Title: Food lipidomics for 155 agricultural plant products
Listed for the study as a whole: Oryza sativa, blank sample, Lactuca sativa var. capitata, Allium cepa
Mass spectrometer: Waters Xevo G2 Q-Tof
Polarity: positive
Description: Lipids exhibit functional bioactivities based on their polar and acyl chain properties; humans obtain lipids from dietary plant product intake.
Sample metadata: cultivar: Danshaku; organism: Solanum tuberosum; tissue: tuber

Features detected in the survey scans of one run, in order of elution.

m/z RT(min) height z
147.927 11.22 4.9e2 -
142.123 11.22 3.4e2 -
151.125 11.24 7.0e2 -
183.155 11.24 2.3e2 -
279.161 11.24 5.7e2 -
301.218 11.24 5.3e2 -
169.140 11.24 3.7e2 -
199.166 11.25 2.2e2 -
125.104 11.25 5.1e2 -
207.158 11.25 3.8e2 -
156.141 11.25 3.2e2 -
177.056 11.25 2.6e2 -
171.148 11.26 8.2e2 -
149.937 11.26 6.3e2 -
251.187 11.27 2.2e2 -
151.122 11.27 5.4e2 -
450.360 11.27 2.3e2 -
167.036 11.28 3.0e2 -
125.107 11.28 4.9e2 -
155.116 11.28 3.0e2 -
151.096 11.28 2.4e2 -
392.289 11.29 4.4e2 -
155.119 11.30 5.2e2 -
338.343 11.30 4.7e2 -
450.354 11.30 2.7e2 -
239.149 11.32 2.8e2 -
209.081 11.32 2.3e2 -
190.949 11.33 5.3e2 -
131.038 11.33 2.4e2 -
156.135 11.33 2.2e2 -
427.381 11.33 5.0e2 -
167.034 11.34 5.7e2 -
450.370 11.34 2.4e2 -
301.211 11.34 6.9e2 -
137.110 11.34 3.4e2 -
139.124 11.34 3.2e2 -
338.338 11.34 2.8e2 -
151.124 11.35 4.6e2 -
149.025 11.35 8.3e2 -
165.138 11.36 2.6e2 -
